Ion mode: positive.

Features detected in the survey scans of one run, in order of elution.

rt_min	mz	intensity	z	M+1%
16.26	644.608	6.2e1	1	59
16.26	513.518	2.4e1	-	-
16.26	756.727	1.7e1	-	-
16.26	129.984	1.6e1	-	-
16.26	186.146	1.4e1	-	-
16.27	430.917	5.3e1	-	-
16.27	661.635	4.3e1	-	-
16.27	478.428	1.9e1	-	-
16.27	655.619	1.4e1	-	-
16.27	744.724	1.4e1	-	-
16.27	721.572	1.3e1	-	-
16.28	560.506	5.9e1	-	-
16.28	534.497	5.7e1	-	-
16.28	569.574	4.7e1	-	-
16.28	642.593	4.4e1	-	-
16.28	539.537	4.4e1	-	-
16.28	702.670	3.7e1	-	-
16.28	556.581	3.2e1	-	-
16.28	434.325	2.7e1	1	43
16.28	533.471	2.7e1	-	-
16.28	468.454	1.9e1	-	-
16.29	581.571	5.7e1	-	-
16.29	658.617	5.3e1	-	-
16.29	603.569	4.4e1	-	-
16.29	617.574	3.9e1	-	-
16.29	469.927	2.1e1	-	-
16.29	529.537	1.1e1	-	-
16.30	511.497	2.9e1	-	-
16.30	730.707	2.8e1	-	-
16.30	480.438	2.4e1	-	-
16.30	551.525	5.7e1	-	-
16.30	526.520	5.6e1	-	-
16.30	605.576	5.3e1	-	-
16.30	672.636	4.6e1	-	-
16.30	143.956	4.1e1	-	-
16.30	563.527	4.1e1	-	-
16.30	572.512	3.8e1	-	-
16.30	532.474	3.7e1	-	-
16.30	542.566	2.5e1	-	-
16.30	693.681	2.4e1	-	-
16.30	401.933	1.5e1	-	-
16.30	313.244	1.5e1	-	-
16.30	756.734	1.4e1	-	-
16.31	660.637	6.5e1	-	-
16.31	522.492	6.3e1	-	-
16.31	674.651	5.4e1	-	-
16.31	506.466	3.7e1	-	-
16.31	518.474	2.5e1	-	-
16.31	397.293	2.1e1	-	-
16.31	436.390	1.9e1	-	-
16.32	553.547	5.2e1	-	-
16.32	586.526	4.6e1	-	-
16.32	537.516	4.1e1	-	-
16.32	570.591	3.7e1	-	-
16.32	528.534	3.7e1	-	-
16.32	483.467	1.9e1	-	-
16.32	719.708	1.6e1	-	-
16.32	543.468	1.2e1	-	-
16.33	638.642	6.3e1	-	-
16.33	520.479	4.7e1	-	-
16.33	498.500	4.7e1	-	-
16.33	525.513	3.6e1	-	-
16.33	584.598	3.3e1	-	-
16.33	707.691	2.3e1	-	-
16.33	336.317	2.2e1	-	-
16.34	524.516	6.4e1	-	-
16.34	650.657	5.6e1	-	-
16.34	607.290	4.2e1	-	-
16.34	494.462	3.6e1	-	-
16.34	653.656	3.3e1	-	-
16.34	659.609	3.0e1	-	-
16.34	657.603	2.5e1	-	-
16.34	629.264	1.8e1	-	-
16.35	522.497	6.2e1	-	-
16.35	664.661	6.2e1	-	-
16.35	607.599	5.7e1	-	-
16.35	534.505	4.8e1	-	-
16.35	547.496	2.6e1	-	-
16.35	447.908	1.5e1	-	-
16.35	587.520	2.9e1	-	-
16.35	385.285	2.5e1	-	-
16.35	393.300	1.7e1	-	-
16.35	170.093	1.2e1	-	-
16.36	676.668	5.5e1	-	-
16.36	583.586	5.4e1	-	-
16.36	647.623	5.1e1	-	-
16.36	694.663	3.8e1	-	-
16.36	265.966	3.7e1	-	-
16.36	535.490	3.0e1	-	-
16.37	648.631	7.1e1	-	-
16.37	548.511	6.8e1	-	-
16.37	441.340	4.0e1	-	-
16.37	506.462	3.4e1	-	-
16.37	673.630	3.2e1	-	-
16.37	612.622	3.0e1	-	-
16.37	468.459	2.8e1	-	-
16.37	689.651	2.6e1	-	-
16.37	714.669	2.6e1	-	-
16.37	681.687	1.7e1	-	-
16.37	136.019	1.5e1	-	-
16.37	488.429	1.3e1	-	-
16.38	660.633	6.0e1	-	-
16.38	645.599	3.5e1	-	-
16.38	556.579	3.3e1	-	-
16.38	677.662	3.1e1	-	-
16.38	498.899	2.5e1	-	-
16.38	407.324	2.3e1	-	-
16.38	129.986	2.1e1	-	-
16.38	472.485	2.0e1	-	-
16.38	663.454	1.7e1	-	-
16.38	503.429	1.1e1	-	-
16.39	157.083	6.6e1	-	-
16.39	593.572	6.1e1	-	-
16.39	621.609	4.7e1	-	-
16.39	338.333	3.2e1	-	-
16.39	100.506	2.7e1	-	-
16.39	669.594	2.3e1	-	-
16.39	466.430	2.0e1	-	-
16.39	469.916	1.9e1	-	-
16.40	565.542	4.7e1	-	-
16.40	672.629	4.5e1	-	-
16.40	617.581	4.2e1	-	-
16.40	584.607	3.1e1	-	-
16.40	480.443	3.0e1	1	37
16.40	706.701	2.9e1	-	-
16.40	504.445	2.5e1	-	-
16.41	534.495	6.5e1	-	-
16.41	635.622	4.8e1	-	-
16.41	512.506	4.6e1	-	-
16.41	649.631	3.8e1	-	-
16.41	661.640	3.1e1	-	-
16.41	547.485	2.2e1	-	-
16.41	341.269	1.7e1	-	-
16.41	519.470	1.5e1	-	-
16.41	532.483	3.2e1	-	-
16.41	643.571	3.0e1	-	-
16.41	528.544	2.6e1	-	-
16.41	393.295	2.0e1	-	-
16.41	720.736	1.4e1	-	-
16.41	733.712	1.3e1	-	-
16.42	526.523	5.6e1	-	-
16.42	539.527	4.1e1	-	-
16.42	597.620	2.7e1	-	-
16.43	575.530	3.1e1	-	-
16.43	559.490	2.6e1	-	-
16.43	712.665	2.0e1	-	-
16.44	610.617	7.1e1	-	-
16.44	632.596	7.0e1	-	-
16.44	581.576	5.8e1	-	-
16.44	658.621	5.3e1	-	-
16.44	567.553	5.0e1	-	-
16.44	665.674	2.6e1	-	-
16.44	744.710	1.9e1	-	-
16.44	693.707	1.6e1	-	-
16.44	530.826	1.5e1	-	-
16.45	588.549	5.9e1	-	-
16.45	577.545	4.1e1	-	-
16.45	551.524	3.9e1	-	-
16.45	494.464	3.3e1	-	-
16.45	139.988	3.0e1	-	-
16.45	111.515	1.3e1	-	-
16.45	490.431	1.2e1	-	-
16.46	630.583	6.1e1	-	-
16.46	588.537	5.8e1	-	-
16.46	674.643	5.1e1	-	-
16.46	492.445	1.8e1	-	-
16.46	357.261	1.6e1	-	-
16.46	598.824	1.3e1	-	-
16.46	597.610	3.9e1	-	-
16.46	634.863	2.6e1	-	-
16.46	670.630	2.6e1	-	-
16.46	482.466	2.4e1	-	-
16.46	471.340	1.9e1	-	-
16.46	140.995	1.7e1	-	-
16.47	430.910	6.4e1	-	-
16.47	540.539	6.2e1	-	-
16.47	623.632	4.5e1	-	-
16.47	498.492	4.0e1	-	-
16.47	625.632	3.8e1	-	-
16.47	598.606	3.2e1	-	-
16.47	143.957	2.6e1	-	-
16.47	687.656	2.6e1	-	-
16.47	407.326	2.3e1	-	-
16.47	186.146	1.9e1	-	-
16.47	141.958	1.6e1	-	-
16.47	503.420	1.4e1	-	-
16.47	447.892	1.3e1	-	-
16.47	651.852	1.2e1	-	-
16.48	664.675	5.5e1	-	-
16.48	609.603	4.7e1	-	-
16.48	749.528	4.6e1	-	-
16.48	546.500	4.5e1	1	52
16.48	661.631	3.5e1	-	-
16.49	567.563	5.0e1	-	-
16.49	413.266	4.6e1	-	-
16.49	629.567	3.7e1	-	-
16.49	631.587	3.5e1	-	-
16.49	704.705	3.2e1	-	-
16.49	558.487	3.0e1	-	-
16.49	716.677	2.6e1	-	-
16.49	143.959	2.2e1	-	-
16.49	470.473	1.7e1	-	-
16.49	938.750	1.2e1	-	-
16.50	591.556	4.3e1	-	-
16.50	688.676	3.7e1	-	-
16.50	399.307	2.3e1	-	-
16.50	516.452	2.2e1	-	-
16.50	326.871	2.2e1	-	-
16.50	483.465	1.5e1	-	-
16.51	397.327	7.1e1	-	-
16.51	614.559	5.4e1	-	-
16.51	658.610	4.7e1	-	-
16.51	672.633	4.3e1	-	-
16.51	628.586	4.3e1	-	-
16.51	542.555	3.9e1	-	-
16.52	705.499	6.1e1	-	-
16.52	660.634	6.1e1	-	-
16.52	633.600	3.6e1	-	-
16.52	611.622	3.3e1	-	-
16.52	506.467	3.2e1	-	-
16.52	603.554	3.1e1	-	-
16.52	533.466	2.2e1	-	-
16.52	500.511	2.1e1	-	-
16.52	407.334	2.0e1	-	-
16.52	115.084	1.9e1	-	-
16.52	243.930	1.4e1	-	-
16.52	170.092	1.3e1	-	-
16.52	595.594	5.7e1	-	-
16.52	532.468	3.6e1	-	-
16.52	105.953	1.6e1	-	-
16.52	724.661	1.5e1	-	-
16.52	493.438	1.2e1	-	-
16.53	650.644	7.1e1	-	-
16.53	662.655	5.6e1	-	-
16.53	504.454	2.0e1	-	-
16.53	557.575	1.9e1	-	-
16.53	326.881	1.9e1	-	-
16.53	472.485	1.5e1	-	-
16.54	630.593	6.1e1	-	-
16.54	146.981	4.2e1	-	-
16.54	663.650	4.1e1	-	-
16.54	603.563	3.7e1	-	-
16.54	535.493	3.3e1	-	-
16.54	492.453	2.3e1	-	-
16.54	1200.757	1.4e1	-	-
16.55	623.617	4.6e1	-	-
16.55	324.326	3.1e1	-	-
16.55	657.586	2.7e1	-	-
16.55	627.547	2.4e1	-	-
16.55	685.433	2.0e1	-	-
16.55	456.446	1.4e1	-	-
16.55	327.243	1.4e1	-	-
16.56	567.558	5.0e1	-	-
16.56	688.662	4.8e1	-	-
16.56	690.668	4.8e1	-	-
16.56	498.499	3.9e1	-	-
16.56	665.663	3.5e1	-	-
16.56	661.473	3.2e1	-	-
16.56	612.642	2.7e1	-	-
16.56	143.070	2.6e1	-	-
16.56	684.635	2.6e1	-	-
16.56	666.816	1.9e1	-	-
16.56	696.624	1.8e1	-	-
16.56	452.408	1.5e1	-	-
16.56	710.643	1.4e1	-	-
16.57	638.651	5.7e1	-	-
16.57	631.596	3.1e1	-	-
16.57	625.649	2.9e1	-	-
16.57	547.480	2.7e1	-	-
16.57	712.656	1.8e1	-	-
16.57	469.926	3.2e1	-	-
16.57	338.339	3.1e1	-	-
16.57	671.610	2.4e1	-	-
16.57	383.293	2.1e1	-	-
16.57	143.956	1.4e1	-	-
16.58	602.558	6.4e1	-	-
16.58	616.567	6.1e1	-	-
16.58	652.665	4.9e1	-	-
16.58	570.580	4.7e1	-	-
16.58	508.481	4.5e1	-	-
16.58	539.524	4.0e1	-	-
16.58	689.664	2.6e1	-	-
16.58	685.414	1.6e1	-	-
16.58	139.992	1.5e1	-	-
16.59	646.614	6.6e1	-	-
16.59	553.548	4.7e1	-	-
16.59	522.501	4.7e1	-	-
16.59	651.651	3.8e1	-	-
16.59	760.776	1.5e1	-	-
16.59	756.734	1.2e1	-	-
16.60	362.925	5.7e1	-	-
16.60	638.639	5.5e1	-	-
16.60	676.666	4.8e1	-	-
16.60	605.559	4.2e1	-	-
16.60	563.525	3.8e1	-	-
16.60	613.520	2.6e1	-	-
16.60	528.532	2.5e1	-	-
16.60	514.530	2.4e1	-	-
16.60	103.956	2.4e1	-	-
16.60	355.286	1.8e1	-	-
16.60	229.139	1.7e1	-	-
16.61	674.653	5.2e1	-	-
16.61	577.528	4.3e1	-	-
16.61	714.680	2.9e1	-	-
16.61	484.488	2.8e1	-	-
16.61	537.502	2.8e1	-	-
16.61	696.634	2.1e1	-	-
16.61	530.461	2.0e1	-	-
16.61	511.477	2.0e1	-	-
16.61	503.418	1.2e1	-	-
16.61	673.894	1.2e1	-	-
16.62	648.630	6.7e1	-	-
16.62	540.544	6.0e1	-	-
16.62	555.556	3.5e1	-	-
16.62	716.687	3.1e1	-	-
16.62	605.875	2.3e1	-	-
16.62	653.670	2.3e1	-	-
16.62	313.232	2.1e1	-	-
16.63	158.960	7.1e1	-	-
16.63	115.084	3.5e1	-	-
16.63	700.663	3.2e1	-	-
16.63	105.953	1.1e1	-	-
16.63	658.613	5.3e1	-	-
16.63	496.486	4.7e1	-	-
16.63	546.489	4.5e1	-	-
16.63	688.660	4.2e1	-	-
16.63	612.184	3.3e1	-	-
16.63	702.848	3.0e1	-	-
16.63	575.409	2.8e1	-	-
16.63	532.471	2.8e1	-	-
16.63	401.934	2.3e1	-	-
16.63	695.712	1.8e1	-	-
16.64	406.329	6.8e1	-	-
16.64	630.587	5.4e1	-	-
16.64	510.489	5.1e1	-	-
16.64	628.580	4.9e1	-	-
16.64	397.317	4.1e1	-	-
16.64	640.583	3.2e1	-	-
16.64	143.069	2.2e1	-	-
16.64	486.398	1.8e1	-	-
16.65	548.518	6.4e1	-	-
16.65	522.492	5.7e1	-	-
16.65	617.568	4.1e1	-	-
16.65	686.650	3.5e1	-	-
16.65	577.548	3.5e1	-	-
16.65	543.440	1.7e1	-	-
16.65	102.126	1.3e1	-	-
16.65	304.977	1.1e1	-	-
16.66	610.616	6.1e1	-	-
16.66	624.193	4.7e1	-	-
16.66	441.352	4.6e1	-	-
16.66	510.504	4.4e1	-	-
16.66	670.627	3.4e1	-	-
16.66	480.447	3.1e1	-	-
16.66	494.470	2.7e1	-	-
16.66	643.584	2.6e1	-	-
16.67	650.651	6.9e1	-	-
16.67	560.514	4.6e1	-	-
16.67	603.550	4.3e1	-	-
16.67	525.522	3.1e1	-	-
16.67	112.014	1.2e1	-	-
16.68	593.575	5.1e1	-	-
16.68	611.611	3.4e1	-	-
16.68	547.496	2.4e1	-	-
16.68	527.521	2.0e1	-	-
16.68	341.261	1.7e1	-	-
16.68	664.666	6.2e1	-	-
16.68	628.570	3.9e1	-	-
16.68	625.205	3.1e1	-	-
16.68	506.463	3.1e1	-	-
16.68	673.629	2.8e1	-	-
16.69	149.020	6.5e1	-	-
16.69	624.640	6.0e1	-	-
16.69	666.682	4.1e1	-	-
16.69	631.582	3.5e1	-	-
16.69	452.408	1.3e1	-	-
16.70	362.922	5.7e1	-	-
16.70	783.567	4.9e1	-	-
16.70	612.176	4.1e1	-	-
16.70	770.852	2.7e1	-	-
16.70	707.707	1.7e1	-	-
16.70	454.438	1.3e1	-	-
16.71	783.580	4.7e1	-	-
16.71	546.496	3.7e1	-	-
16.71	634.876	3.6e1	-	-
16.71	520.474	3.6e1	-	-
16.71	498.901	3.5e1	-	-
16.71	714.672	3.1e1	-	-
16.71	734.748	2.9e1	-	-
16.71	129.986	2.5e1	-	-
16.71	730.701	1.8e1	-	-
16.72	588.537	6.1e1	-	-
16.72	621.601	4.4e1	-	-
16.72	575.521	3.9e1	-	-
16.72	645.603	3.0e1	-	-
16.72	492.453	2.4e1	-	-
16.72	511.505	2.0e1	-	-
16.72	575.398	1.8e1	-	-
16.73	565.546	5.2e1	-	-
16.73	658.626	5.1e1	1	56
